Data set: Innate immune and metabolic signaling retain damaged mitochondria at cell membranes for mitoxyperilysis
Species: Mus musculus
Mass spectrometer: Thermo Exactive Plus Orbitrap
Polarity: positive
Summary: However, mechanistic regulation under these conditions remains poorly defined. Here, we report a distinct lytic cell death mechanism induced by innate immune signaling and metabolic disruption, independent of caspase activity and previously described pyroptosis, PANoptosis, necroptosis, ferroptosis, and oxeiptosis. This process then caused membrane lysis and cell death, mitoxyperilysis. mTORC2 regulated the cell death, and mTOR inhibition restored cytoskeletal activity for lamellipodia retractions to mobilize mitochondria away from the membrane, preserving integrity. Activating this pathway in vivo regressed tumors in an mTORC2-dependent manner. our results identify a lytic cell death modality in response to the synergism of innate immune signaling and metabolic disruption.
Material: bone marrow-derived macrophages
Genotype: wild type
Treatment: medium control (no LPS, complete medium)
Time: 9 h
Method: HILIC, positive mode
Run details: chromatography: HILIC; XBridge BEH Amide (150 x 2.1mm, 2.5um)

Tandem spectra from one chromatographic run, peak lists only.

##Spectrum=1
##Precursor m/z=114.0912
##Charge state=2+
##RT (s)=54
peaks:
55.055  38
58.065  132
70.065  179
71.069  92
72.081  721
74.047  71
86.060  247
86.096  54
96.081  38
97.084  130
114.091  1000
//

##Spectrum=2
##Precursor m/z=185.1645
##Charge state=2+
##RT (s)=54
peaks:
70.065  99
72.081  405
97.076  69
98.096  97
112.100  125
114.091  236
141.139  1000
142.123  67
168.138  85
185.165  258
//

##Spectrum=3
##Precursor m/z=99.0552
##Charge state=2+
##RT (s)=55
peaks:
55.038  36
56.050  63
57.045  261
58.029  479
58.053  58
58.065  47
71.049  28
71.060  38
72.044  241
81.070  47
82.042  25
82.048  177
82.065  73
99.055  1000
//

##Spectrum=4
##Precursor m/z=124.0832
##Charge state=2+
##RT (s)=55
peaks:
82.053  8
83.024  10
83.056  14
83.060  46
124.087  1000
//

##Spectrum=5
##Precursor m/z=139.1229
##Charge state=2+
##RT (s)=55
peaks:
57.021  46
58.029  27
68.997  23
70.065  26
96.081  24
97.076  130
98.047  274
98.071  16
98.096  92
111.008  23
111.092  93
122.071  15
124.099  15
139.123  1000
//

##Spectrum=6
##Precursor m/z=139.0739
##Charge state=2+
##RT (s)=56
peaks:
57.021  188
58.029  82
68.997  119
70.065  80
96.081  93
97.076  444
98.047  1000
98.096  337
111.008  82
111.092  337
122.071  67
122.096  63
124.100  67
139.074  228
//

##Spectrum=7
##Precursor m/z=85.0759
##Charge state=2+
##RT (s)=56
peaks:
85.040  1000
85.076  19
//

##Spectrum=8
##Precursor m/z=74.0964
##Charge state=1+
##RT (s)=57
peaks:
74.060  22
74.096  1000
//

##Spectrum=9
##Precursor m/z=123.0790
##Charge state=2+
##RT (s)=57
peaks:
82.053  1000
123.079  51
//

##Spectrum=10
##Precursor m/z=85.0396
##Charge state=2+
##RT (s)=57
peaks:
68.050  7
85.040  1000
//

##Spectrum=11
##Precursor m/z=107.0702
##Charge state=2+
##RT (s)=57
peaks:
66.034  1000
89.060  242
//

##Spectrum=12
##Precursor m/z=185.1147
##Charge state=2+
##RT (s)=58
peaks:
70.065  67
72.081  255
97.076  36
98.096  51
112.100  64
114.091  202
141.139  542
142.123  40
168.138  48
185.115  1000
//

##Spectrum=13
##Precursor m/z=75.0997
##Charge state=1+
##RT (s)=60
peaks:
57.045  15
58.029  30
75.100  1000
//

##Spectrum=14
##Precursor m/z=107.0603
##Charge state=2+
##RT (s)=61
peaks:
63.044  40
66.034  1000
79.054  104
89.060  602
91.054  41
107.060  250
//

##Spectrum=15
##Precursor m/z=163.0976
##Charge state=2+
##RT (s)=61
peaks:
54.034  1000
55.055  203
57.070  549
81.045  681
83.085  71
89.060  583
107.070  179
117.960  46
122.071  756
123.079  51
136.087  43
163.098  565
//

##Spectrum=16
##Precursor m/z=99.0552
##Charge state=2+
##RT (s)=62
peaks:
56.050  96
57.045  228
57.058  35
58.029  406
58.053  50
58.065  55
71.049  22
71.060  27
72.044  249
81.070  55
82.042  26
82.048  150
82.065  58
99.055  1000
//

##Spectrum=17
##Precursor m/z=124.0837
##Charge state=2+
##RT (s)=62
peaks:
73.810  7
82.053  9
83.024  9
83.056  16
83.060  42
124.087  1000
//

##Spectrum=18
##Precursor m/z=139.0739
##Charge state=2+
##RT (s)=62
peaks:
57.021  178
58.029  95
68.997  101
70.065  90
81.070  57
96.081  100
97.076  415
98.047  1000
98.096  369
111.008  65
111.092  364
122.071  59
122.096  60
139.074  270
//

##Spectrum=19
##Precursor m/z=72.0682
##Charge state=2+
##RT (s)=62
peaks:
54.034  108
55.042  477
55.055  344
56.050  25
57.045  23
57.058  109
72.068  1000
//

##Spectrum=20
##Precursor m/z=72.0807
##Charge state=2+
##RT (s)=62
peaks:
54.034  9
55.042  36
55.055  92
56.050  6
57.058  37
72.081  1000
//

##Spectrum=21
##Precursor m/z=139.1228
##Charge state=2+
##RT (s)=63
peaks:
56.050  18
57.021  66
58.029  34
68.997  37
70.065  26
96.081  24
97.076  126
98.047  407
98.096  96
111.008  31
111.092  88
122.071  19
122.096  20
139.123  1000
//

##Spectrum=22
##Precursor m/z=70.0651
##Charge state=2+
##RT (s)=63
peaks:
53.003  12
53.039  15
55.042  49
68.050  59
70.065  1000
//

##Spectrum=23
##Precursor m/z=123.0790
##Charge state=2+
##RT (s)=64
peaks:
82.053  1000
123.079  45
//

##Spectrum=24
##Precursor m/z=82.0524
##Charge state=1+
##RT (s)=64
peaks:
54.034  140
55.037  552
71.984  121
82.052  1000
//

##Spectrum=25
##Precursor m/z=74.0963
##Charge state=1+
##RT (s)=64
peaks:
56.050  6
74.096  1000
//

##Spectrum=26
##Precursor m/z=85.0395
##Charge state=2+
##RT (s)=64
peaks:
68.050  7
85.040  1000
//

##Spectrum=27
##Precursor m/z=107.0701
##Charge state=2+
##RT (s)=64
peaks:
66.034  1000
89.060  172
//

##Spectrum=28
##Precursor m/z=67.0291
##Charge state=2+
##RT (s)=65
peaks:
67.029  1000
67.054  15
//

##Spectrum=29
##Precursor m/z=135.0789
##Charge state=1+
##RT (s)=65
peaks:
68.037  85
93.045  534
94.053  1000
107.086  42
135.079  790
//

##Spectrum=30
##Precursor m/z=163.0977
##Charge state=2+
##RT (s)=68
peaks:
54.034  1000
55.055  50
57.070  122
81.045  748
82.053  43
89.060  116
122.071  660
136.087  48
140.082  50
163.098  421
//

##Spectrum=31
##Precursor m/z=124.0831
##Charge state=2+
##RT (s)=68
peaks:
82.052  8
83.024  8
83.056  17
83.060  44
124.087  1000
//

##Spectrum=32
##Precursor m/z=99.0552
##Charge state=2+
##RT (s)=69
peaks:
54.034  18
55.037  18
56.050  82
57.045  261
58.029  420
58.053  56
58.065  32
71.060  38
72.044  203
81.070  51
82.042  30
82.048  128
82.065  52
99.055  1000
//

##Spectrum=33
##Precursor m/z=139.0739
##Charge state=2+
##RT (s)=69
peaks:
57.021  199
58.029  100
68.997  105
70.065  213
81.070  114
96.081  217
97.076  977
98.047  1000
98.096  819
110.084  117
111.092  873
122.096  152
124.099  108
139.074  220
//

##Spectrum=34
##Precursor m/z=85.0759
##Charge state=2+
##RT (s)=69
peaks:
68.050  273
85.076  1000
//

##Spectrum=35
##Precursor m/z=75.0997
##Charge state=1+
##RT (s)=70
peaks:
57.045  18
58.029  31
75.100  1000
//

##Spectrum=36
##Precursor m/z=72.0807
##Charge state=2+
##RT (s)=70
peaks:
54.034  12
55.042  36
55.055  95
56.050  8
57.058  35
72.081  1000
//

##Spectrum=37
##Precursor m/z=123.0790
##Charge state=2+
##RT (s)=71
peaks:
82.053  1000
123.079  51
//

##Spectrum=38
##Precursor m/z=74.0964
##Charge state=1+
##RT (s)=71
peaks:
74.060  9
74.096  1000
//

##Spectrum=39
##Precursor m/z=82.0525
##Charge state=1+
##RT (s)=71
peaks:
54.034  411
55.038  741
65.993  75
82.053  1000
//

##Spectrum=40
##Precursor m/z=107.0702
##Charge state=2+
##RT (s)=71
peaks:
66.034  1000
79.054  45
89.060  275
//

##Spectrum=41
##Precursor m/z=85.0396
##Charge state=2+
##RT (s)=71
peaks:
85.040  1000
85.076  18
//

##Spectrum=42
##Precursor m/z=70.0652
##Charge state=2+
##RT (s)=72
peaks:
53.003  10
53.039  10
55.042  46
68.050  50
70.065  1000
//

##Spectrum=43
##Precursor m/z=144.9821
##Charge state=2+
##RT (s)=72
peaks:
57.070  80
58.065  58
62.929  116
89.060  89
100.112  101
103.955  43
121.966  1000
//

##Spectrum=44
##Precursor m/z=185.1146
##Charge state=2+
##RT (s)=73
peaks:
70.065  92
72.081  265
97.076  50
98.096  79
112.100  103
114.091  170
141.139  741
142.123  56
168.138  48
185.115  1000
//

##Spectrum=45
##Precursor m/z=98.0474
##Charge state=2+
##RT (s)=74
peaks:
54.034  243
56.037  53
57.021  52
57.045  370
71.060  57
81.045  1000
98.048  99
//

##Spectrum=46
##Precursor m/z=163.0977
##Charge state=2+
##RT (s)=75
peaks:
54.034  1000
55.055  60
57.070  133
81.045  743
82.053  43
89.060  119
101.096  43
122.071  667
123.079  41
140.082  68
163.098  365
//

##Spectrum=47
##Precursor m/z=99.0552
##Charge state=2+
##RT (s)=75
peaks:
54.034  17
55.037  22
56.050  99
57.045  255
58.029  389
58.053  26
58.065  48
71.060  71
72.044  250
81.070  49
82.048  166
82.065  100
91.622  17
99.055  1000
//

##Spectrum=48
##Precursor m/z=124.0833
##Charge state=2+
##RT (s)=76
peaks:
73.808  8
82.053  6
83.024  10
83.056  16
83.060  42
124.087  1000
//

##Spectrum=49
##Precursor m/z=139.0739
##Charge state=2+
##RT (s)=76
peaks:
57.021  141
58.029  80
68.997  95
70.065  115
81.070  77
96.081  118
97.076  526
98.048  1000
98.096  490
110.084  75
111.008  71
111.092  482
122.096  90
139.074  232
//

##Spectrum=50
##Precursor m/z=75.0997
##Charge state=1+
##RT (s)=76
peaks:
57.045  13
58.029  27
75.100  1000
//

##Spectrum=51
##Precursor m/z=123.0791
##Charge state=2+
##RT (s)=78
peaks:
82.053  1000
123.079  53
//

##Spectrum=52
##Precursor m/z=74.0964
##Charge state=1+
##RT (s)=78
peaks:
74.060  15
74.096  1000
//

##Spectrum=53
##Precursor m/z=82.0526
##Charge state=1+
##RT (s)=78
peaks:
54.034  262
55.037  1000
78.910  134
80.024  122
82.052  853
//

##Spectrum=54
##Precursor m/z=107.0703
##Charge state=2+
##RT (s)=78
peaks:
66.034  1000
89.060  159
//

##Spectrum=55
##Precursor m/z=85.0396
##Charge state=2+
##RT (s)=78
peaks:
85.040  1000
85.076  15
//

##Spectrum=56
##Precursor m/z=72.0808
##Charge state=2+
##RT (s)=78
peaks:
54.034  19
55.018  6
55.042  52
55.055  91
56.050  11
57.058  28
72.081  1000
//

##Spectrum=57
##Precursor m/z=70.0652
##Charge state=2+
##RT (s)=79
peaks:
53.003  6
53.039  10
55.042  44
68.050  59
70.065  1000
//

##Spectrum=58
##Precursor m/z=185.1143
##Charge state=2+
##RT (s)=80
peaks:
70.065  66
72.081  203
97.076  31
98.096  56
112.100  62
113.107  23
114.091  153
141.139  549
142.123  49
168.138  59
185.115  1000
//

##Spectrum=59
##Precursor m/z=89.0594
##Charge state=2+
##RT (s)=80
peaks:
51.383  29
53.072  29
53.406  29
54.216  31
54.798  29
58.029  44
63.955  31
68.877  34
71.069  138
72.044  204
83.040  30
89.060  1000
96.884  32
//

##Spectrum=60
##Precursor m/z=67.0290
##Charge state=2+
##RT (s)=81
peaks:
67.029  1000
67.054  17
//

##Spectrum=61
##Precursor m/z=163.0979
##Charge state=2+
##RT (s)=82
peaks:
54.034  1000
55.055  48
57.070  138
81.045  777
82.053  56
89.060  146
122.071  690
123.079  47
136.087  55
140.082  60
163.098  428
//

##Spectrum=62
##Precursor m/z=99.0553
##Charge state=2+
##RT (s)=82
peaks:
54.034  31
55.037  26
56.050  81
57.045  214
58.029  490
58.053  41
58.065  39
71.060  30
72.044  208
81.070  44
82.042  22
82.048  131
82.065  64
99.055  1000
//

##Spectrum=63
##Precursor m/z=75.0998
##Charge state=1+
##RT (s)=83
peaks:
57.045  12
58.029  33
75.100  1000
//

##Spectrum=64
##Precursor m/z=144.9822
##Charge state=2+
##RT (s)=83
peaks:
57.070  94
58.065  81
62.929  122
89.060  121
100.112  143
103.955  44
121.966  1000
//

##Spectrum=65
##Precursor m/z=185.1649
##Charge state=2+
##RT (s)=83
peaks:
70.065  139
72.081  367
98.097  116
112.099  84
114.091  259
141.139  1000
142.123  71
168.138  141
185.165  280
//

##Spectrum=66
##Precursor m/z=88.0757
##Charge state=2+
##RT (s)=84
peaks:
60.045  31
70.065  496
71.049  27
88.076  1000
//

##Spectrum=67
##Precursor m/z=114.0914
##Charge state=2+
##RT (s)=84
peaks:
55.055  31
58.065  115
70.065  159
71.069  91
72.081  673
74.047  44
86.060  216
86.096  50
96.081  42
97.084  121
114.091  1000
//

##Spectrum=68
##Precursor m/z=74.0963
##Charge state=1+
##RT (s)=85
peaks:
74.060  8
74.096  1000
//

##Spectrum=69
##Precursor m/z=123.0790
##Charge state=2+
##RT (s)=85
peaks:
82.053  1000
123.079  54
//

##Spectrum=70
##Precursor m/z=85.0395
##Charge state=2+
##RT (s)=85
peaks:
85.040  1000
85.076  23
//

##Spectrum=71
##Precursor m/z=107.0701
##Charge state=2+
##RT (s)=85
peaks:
66.034  1000
89.060  238
//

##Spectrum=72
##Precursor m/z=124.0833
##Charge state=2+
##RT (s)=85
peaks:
73.809  7
82.053  7
83.024  10
83.056  17
83.060  48
124.087  1000
//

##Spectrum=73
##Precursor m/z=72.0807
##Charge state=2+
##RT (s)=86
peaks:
54.034  13
55.042  33
55.055  92
56.050  9
57.058  39
72.081  1000
//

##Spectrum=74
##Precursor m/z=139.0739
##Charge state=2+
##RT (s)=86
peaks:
57.021  188
58.029  108
68.997  102
70.065  193
81.070  88
96.081  155
97.076  876
98.047  1000
98.096  647
110.084  83
111.092  633
122.096  120
124.099  89
139.074  234
//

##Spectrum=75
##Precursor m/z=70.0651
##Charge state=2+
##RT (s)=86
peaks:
53.039  7
55.042  47
68.050  58
70.065  1000
//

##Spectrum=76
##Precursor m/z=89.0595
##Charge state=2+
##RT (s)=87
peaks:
55.055  23
57.045  25
58.029  27
58.889  22
71.069  52
72.044  127
74.317  22
74.319  22
77.901  24
84.225  23
89.060  1000
93.107  25
94.367  25
108.606  25
//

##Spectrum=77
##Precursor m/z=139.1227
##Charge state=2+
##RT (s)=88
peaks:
57.021  27
58.029  16
68.997  18
70.065  22
96.081  25
97.076  129
98.047  174
98.096  96
110.084  14
111.008  17
111.092  100
122.096  18
124.100  16
139.123  1000
//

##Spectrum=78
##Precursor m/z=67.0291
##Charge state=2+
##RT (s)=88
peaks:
65.039  5
67.029  1000
//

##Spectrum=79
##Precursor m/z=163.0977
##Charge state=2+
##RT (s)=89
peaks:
54.034  1000
55.055  73
57.070  141
81.045  769
82.053  55
89.060  170
122.071  688
123.079  69
136.087  47
163.098  436
//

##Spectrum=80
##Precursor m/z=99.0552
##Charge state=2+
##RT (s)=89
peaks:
54.034  28
55.038  34
56.050  66
57.045  199
58.029  387
58.053  47
58.065  37
71.061  36
72.044  234
81.045  24
81.070  40
82.048  155
82.065  34
99.055  1000
//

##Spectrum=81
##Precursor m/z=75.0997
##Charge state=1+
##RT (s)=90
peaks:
57.045  16
58.029  35
75.100  1000
//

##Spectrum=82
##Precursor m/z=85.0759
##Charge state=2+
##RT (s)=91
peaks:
68.050  258
85.076  1000
//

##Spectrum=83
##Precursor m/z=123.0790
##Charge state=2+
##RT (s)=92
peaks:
82.053  1000
123.079  57
//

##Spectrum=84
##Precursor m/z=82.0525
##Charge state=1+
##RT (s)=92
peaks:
52.920  116
53.917  102
54.034  649
55.038  772
82.053  1000
//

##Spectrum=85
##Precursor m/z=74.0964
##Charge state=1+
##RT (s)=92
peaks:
74.060  17
74.096  1000
//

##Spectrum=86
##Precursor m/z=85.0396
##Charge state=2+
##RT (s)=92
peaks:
85.040  1000
85.076  17
//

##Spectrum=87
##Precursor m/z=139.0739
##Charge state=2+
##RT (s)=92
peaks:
57.021  185
58.029  96
68.997  99
70.065  114
81.070  68
96.081  105
97.076  505
98.047  1000
98.071  67
98.096  386
111.008  75
111.092  395
122.096  63
139.074  241
//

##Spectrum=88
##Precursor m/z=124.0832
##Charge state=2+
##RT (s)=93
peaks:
82.053  9
83.024  9
83.056  16
83.060  46
124.087  1000
//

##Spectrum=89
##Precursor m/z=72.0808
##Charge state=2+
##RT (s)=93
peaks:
54.034  16
55.042  47
55.055  84
56.050  7
57.058  36
72.081  1000
//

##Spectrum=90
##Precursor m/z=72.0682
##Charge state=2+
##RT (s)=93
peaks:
54.034  130
55.042  459
55.055  607
57.058  245
72.068  1000
//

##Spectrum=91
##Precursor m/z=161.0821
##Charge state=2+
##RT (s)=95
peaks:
54.034  58
67.029  64
68.050  261
79.029  278
93.045  376
95.060  83
96.044  90
111.055  44
119.060  89
120.056  809
121.063  260
134.071  123
135.067  48
161.082  1000
//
